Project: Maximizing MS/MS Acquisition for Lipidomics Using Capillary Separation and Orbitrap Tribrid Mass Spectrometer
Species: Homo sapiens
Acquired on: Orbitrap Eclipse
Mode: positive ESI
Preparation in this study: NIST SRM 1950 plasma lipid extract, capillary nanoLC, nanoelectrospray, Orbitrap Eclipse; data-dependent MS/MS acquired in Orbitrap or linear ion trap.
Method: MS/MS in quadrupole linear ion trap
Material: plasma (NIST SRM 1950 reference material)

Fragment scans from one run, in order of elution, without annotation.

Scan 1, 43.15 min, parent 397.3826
379.186,0.14;
369.911,0.40;
355.676,1.00;
353.787,0.15;
243.151,0.18;
203.109,0.15;
189.161,0.15;
175.098,0.18;
161.122,0.44;
149.015,0.24;
147.133,0.48;
135.018,0.40;
133.053,0.15;
123.152,0.17;
121.066,0.15;
119.069,0.15;
112.991,0.13;
109.017,0.31;
99.129,0.14;
97.088,0.13;
95.062,0.39;
85.085,0.28;
83.097,0.12;
81.089,0.43;
71.076,0.25;
69.069,0.18;
67.005,0.14;
60.010,0.17

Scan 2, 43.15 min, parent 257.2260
229.244,0.21;
211.087,0.26;
201.116,0.55;
187.052,0.23;
183.191,0.21;
175.134,0.38;
173.065,0.19;
161.154,0.31;
149.116,0.35;
146.923,0.28;
142.085,0.29;
135.089,0.35;
133.074,0.36;
123.132,0.30;
121.041,0.36;
109.042,0.52;
108.111,0.34;
107.126,0.24;
105.049,0.24;
97.090,0.25;
95.062,0.55;
85.109,0.31;
83.081,0.27;
81.083,0.36;
71.009,0.40;
68.939,0.23;
56.974,1.00;
55.060,0.41

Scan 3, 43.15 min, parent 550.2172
510.998,0.15;
497.144,0.02;
468.936,0.41;
427.489,0.02;
426.807,0.62;
425.784,0.03;
398.804,0.04;
384.717,1.00;
372.010,0.03;
356.839,0.32;
356.035,0.03;
302.143,0.02;
298.008,0.04;
297.034,0.03;
241.979,0.03;
240.884,0.07;
240.081,0.05;
239.025,0.09;
227.124,0.04;
226.096,0.03;
224.980,0.03;
224.119,0.02;
223.098,0.06;
222.022,0.03;
221.139,0.05;
167.028,0.02;
150.068,0.02;
148.999,0.04

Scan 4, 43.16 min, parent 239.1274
221.125,1.00;
183.091,0.11;
179.131,0.10;
163.047,0.10;
154.933,0.06;
150.962,0.12;
149.086,0.07;
146.978,0.08;
137.080,0.09;
133.002,0.10;
123.013,0.14;
119.024,0.08;
109.091,0.14;
105.006,0.36;
97.096,0.13;
95.045,0.14;
91.072,0.45;
89.124,0.27;
82.947,0.08;
81.083,0.15;
72.990,0.34;
71.032,0.13;
69.052,0.14;
66.922,0.07;
59.031,0.11;
56.951,0.38;
54.997,0.09;
44.970,0.42

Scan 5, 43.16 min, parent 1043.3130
1025.451,0.08;
759.001,0.08;
698.925,0.16;
585.009,0.30;
562.828,0.12;
559.952,0.07;
557.719,0.07;
553.048,1.00;
551.822,0.17;
525.879,0.49;
522.783,0.07;
518.808,0.08;
510.950,0.46;
509.808,0.08;
485.146,0.10;
483.897,0.28;
468.840,0.49;
468.027,0.12;
467.660,0.08;
444.535,0.07;
426.992,0.15;
426.666,0.42;
425.790,0.10;
402.437,0.10;
399.777,0.36;
398.905,0.11;
384.800,0.50;
356.899,0.25

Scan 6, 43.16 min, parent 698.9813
635.038,0.52;
556.912,0.28;
546.648,0.08;
532.973,0.16;
472.769,0.09;
370.098,0.31;
369.313,0.13;
368.988,0.12;
314.085,0.11;
313.241,0.10;
300.120,0.27;
299.332,0.18;
298.983,0.48;
296.041,0.43;
295.111,0.37;
281.893,0.08;
281.265,0.10;
240.142,0.41;
239.114,1.00;
228.039,0.08;
226.817,0.09;
225.981,0.39;
225.045,0.78;
222.064,0.25;
221.040,0.75;
167.069,0.36;
148.960,0.22;
91.017,0.08

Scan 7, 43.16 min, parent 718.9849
658.910,0.32;
609.001,0.86;
594.903,0.24;
581.889,0.60;
552.984,0.25;
539.890,0.24;
524.946,0.43;
517.728,0.30;
514.367,0.28;
513.870,1.00;
512.766,0.32;
510.892,0.58;
487.088,0.33;
471.792,0.85;
470.696,0.31;
468.724,0.23;
444.860,0.27;
443.895,0.23;
430.099,0.43;
429.766,0.64;
428.844,0.62;
402.710,0.53;
401.837,0.53;
400.702,0.25;
387.942,0.29;
386.783,0.35;
369.375,0.22;
358.881,0.23

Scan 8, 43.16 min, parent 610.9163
543.281,0.08;
542.832,0.15;
514.773,0.24;
511.236,0.12;
510.768,0.16;
483.685,0.13;
472.709,0.08;
469.057,0.13;
468.717,0.15;
462.882,0.08;
441.775,0.12;
426.963,0.28;
419.851,0.11;
372.684,0.10;
359.035,0.11;
356.038,1.00;
355.152,0.43;
354.809,0.33;
311.097,0.08;
300.031,0.11;
299.029,0.42;
285.884,0.16;
240.146,0.09;
239.129,0.15;
238.810,0.08;
221.096,0.36;
148.999,0.09;
73.079,0.14

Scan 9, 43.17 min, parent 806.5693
747.580,0.07;
623.575,0.17;
601.485,0.04;
184.089,1.00;
146.915,0.04;
124.982,0.02;
86.114,0.07

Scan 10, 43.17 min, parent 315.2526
226.982,0.06;
226.018,0.26;
225.030,0.12;
203.043,0.90;
187.150,0.05;
185.044,0.32;
167.121,0.05;
151.046,0.08;
150.020,0.09;
149.072,0.37;
139.100,1.00;
131.090,0.05;
121.134,0.52;
111.043,0.13;
107.121,0.06;
99.060,0.05;
97.048,0.18;
95.045,0.10;
93.048,0.16;
92.113,0.15;
91.027,0.30;
83.021,0.06;
82.006,0.06;
81.038,0.30;
69.091,0.16;
56.983,0.33;
55.981,0.06;
54.922,0.25

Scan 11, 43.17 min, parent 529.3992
511.429,0.18;
485.335,0.02;
411.213,0.02;
346.172,0.04;
263.152,0.03;
258.001,0.02;
202.136,0.02;
184.001,1.00;
123.050,0.03;
121.133,0.03;
104.094,0.71;
103.058,0.17;
101.850,0.02;
96.994,0.04;
86.022,0.05;
85.098,0.06

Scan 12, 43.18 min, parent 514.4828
458.304,0.05;
441.492,0.02;
430.833,0.03;
427.117,0.02;
426.689,0.03;
398.859,0.03;
398.453,0.02;
384.924,0.10;
370.735,0.02;
356.729,0.17;
285.023,0.05;
284.105,0.02;
193.047,0.02;
118.963,0.02;
102.112,0.03;
88.069,1.00;
70.951,0.04

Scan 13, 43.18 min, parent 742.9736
701.099,0.09;
659.523,0.08;
619.899,1.00;
619.040,0.12;
577.866,0.17;
538.160,0.38;
537.731,0.68;
524.903,0.25;
523.760,0.08;
513.862,0.10;
511.392,0.08;
510.792,0.59;
510.316,0.10;
509.942,0.11;
499.424,0.09;
496.081,0.31;
494.730,0.19;
468.869,0.19;
468.504,0.22;
467.571,0.08;
453.939,0.34;
426.700,0.18;
425.737,0.07;
412.064,0.18;
410.729,0.13;
398.817,0.08;
383.826,0.13;
184.050,0.42

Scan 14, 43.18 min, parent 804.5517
775.151,0.02;
745.912,0.03;
745.490,0.40;
663.747,0.03;
663.404,0.08;
621.556,1.00;
607.466,0.12;
599.538,0.12;
551.771,0.02;
551.347,0.09;
522.687,0.03;
495.330,0.07;
489.215,0.06;
285.000,0.02;
185.005,0.05;
184.094,0.29;
146.860,0.18

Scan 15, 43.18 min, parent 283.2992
142.028,1.00;
88.077,0.40;
54.932,0.11

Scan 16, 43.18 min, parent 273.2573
255.201,0.96;
217.068,0.24;
215.000,0.29;
213.169,0.29;
203.066,0.18;
197.106,0.20;
187.174,0.23;
185.151,0.18;
175.156,0.47;
173.159,0.20;
163.180,0.28;
161.075,0.47;
147.124,0.85;
135.172,0.37;
133.107,0.80;
123.069,0.24;
121.115,0.37;
119.162,0.43;
109.142,0.94;
107.106,0.36;
104.972,0.39;
97.053,0.25;
95.112,1.00;
83.052,0.27;
80.985,0.31;
69.011,0.41;
56.910,0.52;
54.957,0.18

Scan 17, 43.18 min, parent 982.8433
965.049,0.32;
919.611,0.21;
880.845,0.13;
867.609,0.13;
850.427,0.29;
846.661,0.39;
822.602,0.14;
791.217,0.17;
782.593,0.24;
781.885,0.15;
724.481,0.24;
721.570,0.14;
712.616,0.25;
651.324,0.19;
600.711,0.23;
597.404,0.29;
567.254,0.23;
562.494,0.16;
513.292,0.20;
509.794,0.17;
478.491,0.25;
284.685,0.15;
280.029,0.14;
191.072,0.19;
147.079,0.16;
121.118,0.19;
104.129,0.19;
100.071,1.00

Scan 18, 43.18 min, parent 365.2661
365.263,1.00;
347.176,0.06;
329.248,0.06;
319.324,0.04;
307.039,0.05;
305.175,0.06;
241.146,0.04;
216.967,0.04;
202.194,0.04;
197.192,0.03;
196.877,0.08;
150.884,0.05;
142.969,0.03;
137.051,0.07;
125.002,0.03;
123.011,0.06;
121.001,0.06;
109.128,0.09;
101.049,0.08;
97.066,0.03;
95.067,0.05;
88.998,0.06;
87.995,0.14;
82.987,0.06;
80.983,0.04;
71.013,0.06;
69.016,0.05;
56.894,0.13

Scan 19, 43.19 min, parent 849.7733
604.575,0.08;
603.591,0.03;
578.536,0.39;
577.469,0.18;
576.543,1.00;
575.557,0.43;
552.595,0.36;
551.607,0.20;
550.554,0.55;
549.484,0.25;
548.470,0.03;
313.133,0.02;
265.241,0.05;
239.035,0.03;
237.089,0.04;
184.059,0.04;
135.044,0.03;
125.111,0.03;
123.157,0.04;
121.034,0.07;
111.138,0.03;
109.072,0.08;
97.044,0.04;
95.062,0.12;
85.027,0.03;
83.035,0.09;
81.082,0.08;
71.029,0.02

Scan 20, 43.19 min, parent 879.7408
623.628,0.43;
606.530,0.26;
605.518,0.43;
604.621,0.24;
603.602,0.12;
601.779,0.16;
601.427,0.06;
599.553,0.31;
597.568,0.47;
581.016,0.06;
580.515,0.68;
579.557,1.00;
578.598,0.43;
577.859,0.09;
577.432,0.34;
575.750,0.17;
575.427,0.11;
502.253,0.05;
321.179,0.05;
266.218,0.05;
265.128,0.10;
239.164,0.11;
184.060,0.71;
121.149,0.05;
109.035,0.15;
97.002,0.09;
95.043,0.15;
81.115,0.09

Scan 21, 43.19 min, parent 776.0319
762.341,0.38;
761.192,0.29;
760.858,0.77;
719.142,0.65;
608.783,0.26;
598.985,0.31;
581.906,1.00;
566.906,0.44;
554.997,0.49;
545.851,0.91;
544.778,0.76;
528.770,0.32;
519.078,0.40;
517.859,0.88;
516.722,0.59;
514.044,0.65;
513.694,0.32;
512.835,0.56;
486.943,0.55;
485.860,0.30;
477.657,0.26;
476.034,0.27;
471.900,0.98;
468.502,0.25;
466.661,0.32;
444.765,0.28;
440.884,0.37;
387.692,0.31

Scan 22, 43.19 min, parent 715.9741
606.935,0.28;
592.949,0.22;
579.878,0.76;
565.894,0.33;
564.827,0.26;
543.902,0.34;
543.036,0.26;
537.907,0.17;
522.857,0.26;
515.977,0.25;
511.916,0.78;
510.891,0.36;
484.813,0.16;
484.380,0.13;
483.974,0.13;
473.721,0.17;
469.921,0.84;
468.795,0.22;
442.980,0.19;
441.950,0.12;
427.766,1.00;
426.976,0.30;
401.483,0.12;
400.737,0.47;
399.732,0.22;
385.816,0.59;
384.719,0.32;
356.820,0.12

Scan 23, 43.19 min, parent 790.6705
731.809,0.03;
186.064,0.09;
185.121,0.20;
184.060,1.00;
146.874,0.02;
142.072,0.12;
88.108,0.03

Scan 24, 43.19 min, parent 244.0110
226.147,0.06;
216.048,0.05;
188.062,0.05;
181.146,0.03;
180.175,0.03;
169.851,0.02;
163.049,0.02;
162.082,0.02;
159.903,0.10;
157.885,0.04;
132.039,0.03;
129.982,0.04;
123.119,0.02;
120.990,0.05;
114.054,0.02;
112.034,0.04;
102.959,0.03;
96.968,0.02;
95.070,0.03;
84.953,0.02;
83.053,1.00;
80.986,0.05;
72.994,0.18;
57.913,0.03;
56.925,0.04;
54.967,0.78

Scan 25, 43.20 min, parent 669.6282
613.241,0.11;
426.739,0.09;
396.207,0.11;
372.361,0.82;
371.378,1.00;
370.362,0.85;
369.376,0.32;
301.220,0.20;
283.127,0.08;
273.270,0.07;
260.003,0.08;
259.198,0.13;
243.105,0.12;
216.060,0.08;
206.142,0.08;
193.126,0.08;
189.098,0.08;
182.127,0.07;
162.192,0.18;
161.099,0.19;
149.183,0.18;
147.956,0.15;
147.143,0.17;
135.060,0.19;
123.848,0.12;
108.950,0.10;
81.100,0.11;
74.004,0.11

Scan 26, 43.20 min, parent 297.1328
283.182,0.11;
281.037,0.16;
255.139,0.05;
251.101,0.05;
236.876,0.06;
229.009,0.14;
227.033,1.00;
226.051,0.16;
225.030,0.34;
223.075,0.05;
199.145,0.10;
134.974,0.06;
123.071,0.06;
111.073,0.14;
109.096,0.07;
97.046,0.18;
95.014,0.05;
91.091,0.25;
85.103,0.08;
83.004,0.13;
80.995,0.14;
78.952,0.05;
74.926,0.07;
73.037,0.24;
71.073,0.08;
69.046,0.16;
56.962,0.33;
54.916,0.23

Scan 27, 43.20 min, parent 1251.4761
910.479,0.10;
699.626,0.09;
621.125,0.32;
620.780,1.00;
619.936,0.19;
614.883,0.11;
591.922,0.11;
568.052,0.09;
547.158,0.10;
538.967,0.64;
537.907,0.10;
525.951,0.36;
520.724,0.10;
512.099,0.16;
511.709,0.32;
496.765,0.31;
494.699,0.12;
468.970,0.09;
468.016,0.10;
454.680,0.14;
384.688,0.18;
382.796,0.13;
359.042,0.12;
356.805,0.30;
356.385,0.17;
355.903,0.11;
147.035,0.16;
143.067,0.10

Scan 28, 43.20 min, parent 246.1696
218.107,0.09;
216.226,0.06;
211.244,0.09;
203.932,0.07;
190.038,0.09;
186.147,0.07;
175.081,0.06;
163.980,0.07;
161.984,0.16;
147.878,0.05;
147.071,0.12;
143.966,0.07;
134.102,0.09;
131.886,0.06;
129.084,0.13;
127.136,0.06;
115.047,1.00;
111.042,0.06;
108.976,0.10;
101.008,0.05;
100.098,0.05;
99.070,0.12;
96.932,0.07;
92.978,0.07;
83.011,0.20;
73.030,0.15;
69.023,0.34;
54.912,0.13

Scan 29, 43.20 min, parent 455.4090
437.370,0.28;
413.863,0.15;
399.883,0.08;
399.396,0.11;
385.674,0.09;
384.923,0.08;
383.702,0.14;
371.664,0.13;
357.105,0.10;
355.933,0.08;
332.963,0.12;
313.693,0.09;
231.101,1.00;
213.130,0.37;
185.108,0.10;
184.068,0.11;
167.088,0.50;
159.055,0.08;
149.091,0.63;
122.984,0.10;
115.156,0.11;
111.052,0.17;
101.088,0.14;
95.026,0.11;
81.109,0.09;
71.021,0.60;
69.014,0.09;
56.957,0.29

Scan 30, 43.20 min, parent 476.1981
385.303,0.16;
384.732,0.20;
372.058,0.39;
357.975,0.19;
334.928,0.16;
301.958,0.20;
300.029,0.38;
297.978,0.22;
296.019,0.20;
285.286,0.19;
284.861,0.23;
284.018,0.17;
241.950,0.17;
241.079,0.23;
240.097,0.17;
227.013,0.23;
226.183,0.21;
223.214,0.25;
222.167,0.17;
221.043,0.29;
202.160,0.21;
167.021,0.26;
149.084,0.21;
142.047,1.00;
123.109,0.19;
95.044,0.16;
88.084,0.19;
81.084,0.20
